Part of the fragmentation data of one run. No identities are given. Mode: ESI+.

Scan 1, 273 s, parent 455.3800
MZ: [70.0331, 71.0181, 105.0426, 112.0487, 116.0446, 117.0481, 158.0593, 159.0627, 211.9673, 290.8904, 292.8871, 294.8862, 298.1646, 378.2921, 379.2957, 396.3040, 397.3063, 455.3796]
abundance: [4, 2, 10, 4, 39, 3, 25, 2, 2, 5, 11, 3, 2, 18, 5, 40, 11, 100]

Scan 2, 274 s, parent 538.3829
MZ: [100.0845, 114.1015, 115.1047, 196.1501, 224.1478, 225.1512, 383.2819, 538.3829]
abundance: [17, 100, 9, 13, 33, 4, 11, 8]

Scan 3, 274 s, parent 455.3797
MZ: [70.0330, 88.0461, 95.0569, 105.0430, 112.0505, 116.0449, 117.0478, 158.0592, 159.0645, 263.2226, 290.8872, 292.8867, 378.2914, 379.2944, 396.3026, 397.3079, 453.1002, 455.3795]
abundance: [5, 2, 4, 6, 6, 32, 4, 29, 3, 3, 3, 3, 19, 4, 39, 12, 3, 100]

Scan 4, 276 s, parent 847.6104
MZ: [114.1030, 116.0439, 255.1937, 294.1575, 402.2745, 416.2765, 434.2855, 452.2964, 511.3744, 512.3754, 529.3717, 530.3733, 707.4843, 708.4901, 709.4948, 829.5988, 845.6005, 847.6094]
abundance: [4, 3, 2, 4, 5, 4, 2, 4, 7, 2, 8, 4, 26, 12, 2, 2, 11, 100]

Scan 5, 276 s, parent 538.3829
MZ: [100.0837, 114.1018, 115.1052, 143.0618, 196.1510, 223.0471, 224.1487, 225.1470, 265.1779, 378.1765, 383.2833, 414.2534, 535.2845, 536.2455, 536.2907, 536.3503, 538.3766]
abundance: [7, 100, 13, 3, 18, 6, 29, 5, 3, 3, 10, 3, 7, 4, 7, 4, 12]

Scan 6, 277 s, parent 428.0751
MZ: [105.0424, 111.0176, 119.0598, 122.0710, 133.0773, 143.0618, 147.0578, 161.0750, 189.0718, 197.0548, 199.0505, 225.0513, 226.0549, 227.0491, 306.9798, 328.1357, 426.0760, 428.0754]
abundance: [53, 14, 18, 12, 12, 14, 18, 55, 31, 27, 8, 100, 17, 30, 9, 8, 9, 20]

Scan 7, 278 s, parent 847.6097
MZ: [114.1013, 115.1039, 116.0466, 227.1995, 327.2217, 375.1801, 402.2676, 403.2746, 416.2766, 417.2741, 511.3701, 529.3737, 530.3762, 707.4797, 708.4781, 844.5839, 845.5958, 847.6093]
abundance: [16, 5, 5, 5, 4, 4, 23, 7, 5, 6, 11, 30, 12, 15, 7, 21, 54, 100]

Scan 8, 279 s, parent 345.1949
MZ: [91.0249, 95.0558, 105.0426, 107.0585, 119.0595, 129.0459, 131.0608, 133.0401, 135.0559, 143.0600, 145.0767, 151.0536, 155.0638, 157.0785, 159.0937, 303.1429, 343.2365, 345.1942]
abundance: [13, 21, 40, 14, 12, 10, 12, 14, 13, 18, 27, 13, 13, 14, 11, 35, 38, 100]

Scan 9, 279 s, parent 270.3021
MZ: [102.0992, 105.0439, 131.0613, 145.0775, 157.0780, 158.0853, 171.0964, 173.1132, 175.1265, 184.1875, 186.2029, 187.2065, 211.1316, 270.3023]
abundance: [3, 1, 2, 1, 1, 1, 1, 1, 2, 2, 32, 3, 1, 100]

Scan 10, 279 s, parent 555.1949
MZ: [100.0843, 101.0868, 120.0553, 121.0575, 242.1190, 286.0623, 287.0699, 288.0622, 314.0600, 315.0665, 441.1660, 442.1704, 443.1631, 521.2578, 552.3059, 553.3134]
abundance: [100, 11, 61, 5, 12, 24, 3, 16, 14, 4, 29, 8, 15, 9, 3, 3]

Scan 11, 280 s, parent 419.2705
MZ: [105.0434, 119.0626, 135.0621, 147.0937, 181.1056, 293.0973, 322.2593, 331.2044, 357.1631, 357.2357, 359.1980, 363.1863, 375.2048, 376.2077, 377.2186, 378.2245, 417.2537, 419.2705]
abundance: [3, 2, 1, 2, 2, 2, 3, 2, 2, 2, 2, 5, 12, 4, 14, 4, 44, 100]

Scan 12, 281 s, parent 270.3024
MZ: [84.9312, 102.1012, 105.0428, 131.0619, 143.0639, 145.0763, 184.1883, 186.2028, 187.2059, 270.3024]
abundance: [1, 4, 2, 2, 2, 1, 4, 36, 3, 100]

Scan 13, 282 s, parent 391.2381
MZ: [95.0570, 105.0438, 109.0755, 111.0176, 117.0424, 136.0392, 145.0770, 152.0347, 153.0287, 161.1105, 162.8966, 169.0812, 173.1152, 371.2431, 389.1764, 389.2252, 389.2580, 391.2382]
abundance: [3, 4, 3, 3, 5, 3, 5, 3, 3, 3, 3, 3, 3, 4, 3, 15, 17, 100]

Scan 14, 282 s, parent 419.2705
MZ: [105.0441, 147.0553, 161.0722, 161.1162, 175.1263, 181.0811, 185.1129, 187.1298, 247.0760, 281.1805, 331.2128, 357.1956, 375.2033, 377.2224, 381.3007, 403.2362, 417.2543, 419.2701]
abundance: [15, 3, 4, 3, 4, 5, 4, 3, 3, 5, 3, 3, 12, 14, 3, 3, 60, 100]

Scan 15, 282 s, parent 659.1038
MZ: [222.0029, 380.1001, 424.0895, 425.0927, 426.0873, 579.1329, 623.1257, 624.1301, 625.1234, 626.1294, 659.1024]
abundance: [8, 4, 37, 8, 11, 4, 100, 34, 42, 7, 39]

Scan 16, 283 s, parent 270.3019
MZ: [91.0234, 95.0589, 102.0963, 136.9500, 145.0530, 147.0932, 148.9870, 158.1713, 164.0486, 184.1889, 186.2026, 187.2038, 195.0976, 201.1117, 225.0253, 250.9317, 270.3022]
abundance: [2, 2, 2, 2, 2, 2, 2, 2, 3, 4, 33, 3, 2, 2, 2, 2, 100]

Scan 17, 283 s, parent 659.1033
MZ: [222.0036, 380.0994, 424.0894, 425.0925, 426.0878, 553.0806, 579.1328, 623.1255, 624.1307, 625.1234, 626.1235, 659.1027]
abundance: [12, 6, 44, 9, 16, 4, 4, 100, 29, 36, 7, 29]

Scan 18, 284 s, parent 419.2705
MZ: [81.0382, 93.0416, 105.0390, 130.9763, 131.0589, 145.0257, 145.0779, 147.0918, 148.9896, 152.0336, 185.1112, 211.1320, 357.2005, 363.1835, 375.2105, 377.2221, 417.2527, 419.2706]
abundance: [4, 3, 5, 3, 3, 5, 5, 5, 5, 4, 3, 4, 3, 4, 4, 8, 22, 100]

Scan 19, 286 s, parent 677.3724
MZ: [140.0831, 152.0349, 190.0007, 200.0187, 214.0341, 252.0933, 277.0759, 278.0810, 347.1629, 347.6650, 674.3427, 675.3762, 677.3733]
abundance: [1, 1, 1, 1, 1, 1, 10, 1, 4, 2, 1, 1, 100]

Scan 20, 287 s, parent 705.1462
MZ: [211.9809, 292.0850, 347.1607, 400.0489, 402.0475, 408.0963, 424.1024, 480.1546, 481.1596, 482.1531, 609.1408, 639.1557, 669.1685, 670.1740, 671.1659, 672.1666, 705.1469]
abundance: [7, 4, 3, 8, 3, 6, 4, 100, 29, 38, 12, 3, 93, 35, 33, 12, 36]

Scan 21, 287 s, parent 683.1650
MZ: [171.9857, 182.0068, 184.0244, 189.9975, 196.0240, 197.0274, 200.0200, 201.0518, 214.0357, 215.0380, 216.0519, 238.0753, 252.0915, 253.0926, 256.0850, 270.1017, 585.1570, 623.1321]
abundance: [22, 15, 14, 54, 98, 13, 24, 15, 100, 12, 13, 10, 69, 17, 10, 48, 10, 21]

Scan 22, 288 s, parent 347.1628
MZ: [96.9981, 130.9779, 147.0080, 148.9911, 156.0144, 167.0004, 176.9889, 191.0041, 228.0430, 233.0154, 237.0450, 266.1309, 275.1374, 293.0422, 311.0547, 313.2612, 345.1920, 347.1627]
abundance: [8, 25, 36, 15, 100, 11, 8, 12, 20, 6, 15, 18, 15, 37, 16, 9, 13, 52]

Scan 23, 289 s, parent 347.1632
MZ: [98.9468, 130.9771, 147.0089, 148.9908, 156.0146, 158.9750, 165.0205, 176.9887, 191.0050, 203.0049, 228.0415, 237.0463, 266.1331, 275.1375, 293.0424, 311.0534, 331.2049, 347.1626]
abundance: [7, 19, 21, 14, 100, 14, 7, 9, 14, 10, 22, 16, 16, 15, 23, 25, 9, 32]

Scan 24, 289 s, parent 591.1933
MZ: [112.0492, 135.0570, 139.0895, 152.0896, 156.1160, 173.0751, 175.0908, 212.1475, 213.1508, 224.1858, 280.2143, 330.2314, 347.1634, 365.2767, 555.2151, 556.2175, 557.2096, 558.2142]
abundance: [47, 10, 17, 8, 9, 22, 11, 74, 9, 15, 18, 9, 14, 8, 100, 34, 23, 10]

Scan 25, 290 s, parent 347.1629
MZ: [130.9763, 147.0083, 148.9897, 156.0140, 158.9740, 167.0016, 170.9751, 176.9864, 182.0134, 191.0024, 203.0044, 228.0422, 237.0475, 266.1320, 293.0421, 311.0541, 331.2043, 347.1628]
abundance: [26, 31, 18, 100, 20, 9, 9, 12, 11, 14, 14, 15, 13, 10, 41, 43, 11, 35]

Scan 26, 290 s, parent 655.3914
MZ: [84.9993, 91.0103, 109.0742, 123.0920, 127.0136, 145.0258, 163.0388, 221.2105, 237.2066, 239.2212, 240.2243, 257.2319, 313.2627, 314.2657, 331.2724, 347.1633, 383.2716, 401.2854]
abundance: [6, 5, 7, 7, 8, 9, 8, 5, 9, 68, 12, 9, 100, 25, 15, 11, 6, 17]

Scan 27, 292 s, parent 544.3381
MZ: [86.0670, 104.0796, 124.9748, 184.0539, 185.0569, 526.3262, 544.3369]
abundance: [5, 24, 6, 100, 6, 4, 15]

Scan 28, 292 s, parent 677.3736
MZ: [228.0388, 277.0766, 278.0804, 293.0406, 311.0540, 347.1630, 347.6647, 515.3173, 675.3665, 677.3736]
abundance: [1, 13, 1, 1, 1, 4, 2, 2, 1, 100]

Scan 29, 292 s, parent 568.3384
MZ: [86.0671, 104.0796, 105.0829, 124.9749, 146.9587, 184.0538, 185.0575, 507.2441, 508.2485, 509.2502, 550.3303, 566.3187, 568.3373]
abundance: [7, 39, 4, 5, 10, 100, 6, 43, 12, 3, 4, 4, 16]

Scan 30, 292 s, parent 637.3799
MZ: [81.0029, 95.0558, 96.9997, 99.0149, 103.0113, 104.0802, 109.0016, 127.0139, 128.0164, 145.0254, 173.0235, 183.0454, 201.0581, 239.2211, 257.2353, 313.2628, 383.2701, 507.2437]
abundance: [38, 14, 53, 27, 48, 14, 33, 91, 14, 17, 100, 15, 20, 37, 17, 29, 18, 18]

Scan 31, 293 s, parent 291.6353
MZ: [86.0677, 95.0565, 104.0787, 112.9642, 130.9752, 136.9063, 148.9902, 162.9262, 180.9376, 184.0531, 185.0560, 192.9384, 198.9487, 210.9515, 216.9592, 228.9624, 240.0816, 258.0268]
abundance: [7, 7, 32, 24, 15, 10, 16, 15, 25, 100, 7, 11, 12, 12, 16, 10, 13, 7]

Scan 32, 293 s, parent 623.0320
MZ: [289.9315, 329.9483, 331.9440, 351.9505, 373.9556, 393.9634, 413.9704, 415.9665, 455.9829, 457.9797, 475.9896, 477.9850, 478.9843, 540.0040, 541.0057, 558.0148, 621.4197, 623.0320]
abundance: [7, 4, 11, 9, 4, 19, 14, 12, 18, 5, 21, 33, 4, 84, 10, 30, 5, 100]

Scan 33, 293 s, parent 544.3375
MZ: [86.0658, 104.0797, 124.9748, 184.0541, 185.0576, 526.3293, 544.3378]
abundance: [4, 16, 5, 100, 7, 4, 15]

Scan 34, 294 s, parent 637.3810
MZ: [96.9989, 109.0021, 127.0135, 150.0719, 173.0235, 264.9532, 282.9660, 300.9820, 313.2632, 331.2050, 387.2303, 460.3568, 535.2170, 595.2465, 596.2487, 597.2482, 613.2552, 614.2625]
abundance: [6, 5, 13, 6, 10, 7, 15, 12, 9, 5, 5, 5, 5, 100, 26, 11, 22, 6]

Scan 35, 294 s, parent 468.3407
MZ: [86.0671, 98.9538, 104.0796, 124.9750, 154.9907, 184.0539, 185.0595, 313.1940, 419.1702, 468.3383]
abundance: [14, 4, 100, 35, 8, 96, 5, 3, 3, 43]

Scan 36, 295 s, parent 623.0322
MZ: [287.9360, 289.9310, 331.9440, 351.9500, 353.9464, 373.9560, 393.9640, 413.9698, 415.9673, 455.9818, 457.9801, 475.9894, 477.9854, 478.9821, 540.0042, 541.0076, 558.0142, 623.0319]
abundance: [4, 6, 11, 8, 4, 4, 21, 14, 13, 16, 6, 21, 35, 4, 90, 10, 32, 100]

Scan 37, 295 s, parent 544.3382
MZ: [86.0666, 104.0794, 124.9757, 184.0537, 185.0555, 526.3263, 544.3380]
abundance: [6, 24, 5, 100, 6, 6, 16]

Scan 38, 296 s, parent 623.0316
MZ: [269.9245, 287.9350, 289.9304, 331.9435, 351.9512, 353.9480, 393.9643, 395.9589, 413.9717, 415.9662, 455.9828, 457.9785, 475.9891, 477.9853, 540.0041, 541.0056, 558.0148, 623.0319]
abundance: [4, 4, 6, 10, 7, 5, 21, 4, 11, 10, 17, 5, 18, 31, 88, 10, 26, 100]

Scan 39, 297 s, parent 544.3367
MZ: [86.0664, 104.0801, 124.9737, 184.0536, 185.0571, 258.0919, 371.1545, 419.1713, 526.3210, 544.3340]
abundance: [5, 22, 6, 100, 7, 4, 8, 4, 4, 13]

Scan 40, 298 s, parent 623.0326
MZ: [287.9352, 289.9306, 291.9265, 331.9442, 351.9507, 353.9465, 393.9630, 413.9716, 415.9670, 455.9824, 457.9774, 475.9892, 477.9854, 540.0042, 541.0068, 558.0151, 623.0322]
abundance: [4, 5, 4, 10, 7, 4, 18, 13, 12, 18, 5, 18, 34, 85, 9, 28, 100]

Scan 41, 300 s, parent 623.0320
MZ: [289.9318, 331.9439, 351.9508, 393.9645, 413.9711, 415.9663, 455.9828, 457.9792, 475.9899, 477.9856, 540.0036, 541.0072, 558.0157, 623.0316]
abundance: [5, 10, 7, 17, 10, 11, 15, 5, 17, 30, 79, 11, 24, 100]

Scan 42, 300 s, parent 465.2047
MZ: [365.1344, 379.0936, 381.1053, 381.1917, 383.1482, 395.0844, 397.1098, 399.1216, 401.1593, 402.1603, 418.1361, 419.1721, 420.1714, 435.1435, 437.1812, 438.1875, 442.1892, 458.1621]
abundance: [31, 9, 8, 17, 35, 9, 18, 22, 63, 8, 9, 100, 25, 57, 87, 26, 9, 7]

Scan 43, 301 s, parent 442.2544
MZ: [137.9984, 139.9961, 156.0113, 157.0136, 158.0054, 159.9820, 177.9942, 196.0079, 383.1510, 401.1584, 402.1899, 419.1694, 420.2021, 424.2420, 425.2469, 437.1790, 438.2116, 442.2531]
abundance: [14, 4, 14, 4, 3, 18, 100, 4, 3, 5, 8, 20, 19, 13, 4, 9, 6, 8]

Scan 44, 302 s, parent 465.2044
MZ: [365.1382, 366.1431, 381.1101, 381.1925, 383.1524, 385.2822, 395.0902, 397.1057, 398.1060, 399.1231, 401.1589, 417.1382, 419.1714, 420.1776, 421.1761, 435.1459, 437.1834, 438.1874]
abundance: [26, 10, 21, 15, 29, 16, 10, 28, 12, 12, 53, 13, 100, 25, 10, 41, 68, 22]

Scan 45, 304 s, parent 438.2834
MZ: [137.9980, 138.9984, 156.0104, 157.0120, 159.9814, 177.9926, 311.2290, 365.1380, 371.1572, 372.1559, 383.1517, 394.1736, 401.1653, 402.1826, 402.2597, 419.1797, 420.1820, 420.2748]
abundance: [55, 4, 100, 12, 4, 11, 5, 4, 29, 7, 5, 5, 8, 3, 6, 12, 4, 4]

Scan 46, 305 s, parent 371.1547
MZ: [58.9273, 91.0234, 119.0616, 133.0782, 158.9940, 170.9883, 199.0453, 229.9047, 280.9752, 311.9426, 317.9810, 327.1889, 327.2162, 334.9236, 346.2127, 353.9488, 371.1537]
abundance: [2, 4, 2, 2, 3, 4, 2, 4, 2, 3, 2, 3, 2, 2, 2, 2, 100]

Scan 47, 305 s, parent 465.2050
MZ: [345.1674, 363.1807, 365.1399, 381.1105, 381.1892, 383.1507, 384.1513, 395.0941, 397.1039, 401.1599, 415.1189, 417.1343, 419.1730, 420.1722, 435.1425, 436.1483, 437.1831, 438.1878]
abundance: [9, 11, 20, 15, 28, 35, 10, 13, 22, 43, 9, 11, 100, 19, 30, 10, 45, 19]

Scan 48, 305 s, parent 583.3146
MZ: [95.0574, 97.0733, 109.0735, 111.0910, 121.0758, 135.0923, 139.0889, 149.1102, 165.1424, 177.1435, 247.2278, 248.2323, 265.2386, 266.2427, 283.2506, 339.2796, 340.2829, 357.2906]
abundance: [10, 8, 7, 5, 14, 18, 4, 12, 5, 4, 46, 8, 100, 20, 4, 73, 14, 8]

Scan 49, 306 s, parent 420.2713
MZ: [105.0423, 109.0750, 137.9982, 139.0004, 139.9929, 156.0100, 157.0093, 158.0038, 381.1113, 383.1482, 401.1607]
abundance: [4, 4, 51, 3, 5, 100, 4, 5, 3, 4, 5]

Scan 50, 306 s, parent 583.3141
MZ: [95.0571, 97.0728, 109.0745, 111.0905, 121.0759, 135.0929, 137.1095, 149.1092, 151.1259, 163.1284, 165.1429, 247.2277, 248.2308, 265.2391, 266.2421, 339.2795, 340.2845, 357.2894]
abundance: [12, 8, 9, 7, 16, 19, 5, 10, 5, 7, 6, 46, 8, 100, 19, 72, 17, 7]

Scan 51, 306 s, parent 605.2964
MZ: [230.9763, 248.9856, 341.0388, 379.2734, 380.2785, 381.2793, 605.2976]
abundance: [6, 7, 3, 100, 21, 4, 14]

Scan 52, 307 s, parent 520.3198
MZ: [89.0303, 133.0616, 193.9605, 271.9945, 371.1502, 415.1714, 419.1699, 433.1944, 454.1880, 458.1671, 476.2286, 494.2319, 495.2964, 517.3043, 517.8134, 518.3139, 518.3598, 520.3195]
abundance: [2, 2, 1, 1, 1, 1, 3, 1, 1, 2, 1, 1, 1, 2, 1, 1, 3, 100]

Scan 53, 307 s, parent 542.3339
MZ: [102.0381, 177.0896, 351.1917, 371.1483, 372.1610, 383.1422, 419.1663, 442.1907, 461.2456, 475.1908, 493.1960, 493.7198, 494.2162, 517.2392, 539.3272, 539.8234, 540.3317, 542.3348]
abundance: [2, 3, 3, 8, 3, 3, 3, 2, 3, 2, 2, 3, 2, 2, 4, 2, 2, 100]

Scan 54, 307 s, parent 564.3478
MZ: [63.0730, 133.0606, 190.9846, 230.9750, 265.0275, 339.2757, 371.1607, 372.1666, 373.1590, 454.2652, 476.2068, 498.3029, 517.1130, 542.5784, 561.8447, 562.8323, 564.3490]
abundance: [4, 5, 6, 3, 4, 14, 14, 3, 6, 5, 3, 4, 3, 4, 3, 4, 100]

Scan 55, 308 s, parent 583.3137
MZ: [83.0567, 95.0577, 109.0748, 111.0901, 121.0757, 123.0921, 135.0913, 149.1111, 151.1258, 163.1259, 247.2290, 248.2298, 265.2389, 266.2446, 283.2511, 339.2794, 340.2831, 357.2901]
abundance: [10, 15, 11, 10, 18, 16, 19, 20, 7, 7, 54, 13, 100, 26, 11, 88, 22, 9]

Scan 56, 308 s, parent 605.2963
MZ: [230.9801, 248.9884, 262.9092, 334.1543, 341.0389, 371.1546, 372.1639, 379.2747, 380.2795, 381.2771, 513.2352, 561.1218, 602.9621, 605.2966]
abundance: [8, 5, 4, 3, 4, 7, 4, 100, 19, 4, 3, 4, 4, 12]

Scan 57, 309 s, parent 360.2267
MZ: [79.0231, 82.0353, 91.0249, 93.0412, 105.0426, 117.0447, 119.0585, 131.0616, 134.0737, 140.0289, 145.0786, 148.0904, 152.0311, 166.0475, 181.0727, 260.1333, 328.1994, 360.2271]
abundance: [10, 14, 27, 19, 25, 16, 10, 15, 10, 31, 18, 13, 20, 33, 14, 12, 30, 100]

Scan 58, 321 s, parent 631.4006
MZ: [93.0410, 105.0422, 109.0750, 119.0598, 121.0749, 137.0730, 145.0762, 147.0561, 149.0761, 159.0582, 159.0942, 167.0854, 168.0887, 213.1089, 261.1384, 405.2368, 613.3911, 614.3957]
abundance: [22, 11, 70, 11, 29, 16, 10, 14, 10, 17, 9, 100, 28, 14, 15, 9, 25, 10]

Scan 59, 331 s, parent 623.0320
MZ: [269.9228, 289.9327, 291.9263, 331.9442, 333.9413, 351.9526, 373.9564, 393.9626, 413.9709, 415.9673, 455.9828, 457.9789, 475.9894, 477.9853, 540.0039, 541.0071, 558.0156, 623.0319]
abundance: [4, 7, 4, 11, 4, 7, 4, 21, 12, 13, 18, 6, 19, 37, 89, 11, 28, 100]

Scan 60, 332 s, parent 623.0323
MZ: [125.9663, 289.9308, 290.9160, 291.9263, 331.9442, 351.9513, 353.9469, 393.9621, 413.9702, 415.9657, 455.9828, 457.9799, 475.9895, 477.9850, 540.0034, 541.0066, 558.0156, 623.0319]
abundance: [4, 7, 4, 4, 11, 7, 4, 17, 13, 12, 19, 7, 19, 32, 83, 9, 28, 100]

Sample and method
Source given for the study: Rivulariaceae
Mass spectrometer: maXis
Method: C18 reversed phase LC-MS/MS, maXis Q-TOF, ESI
Study: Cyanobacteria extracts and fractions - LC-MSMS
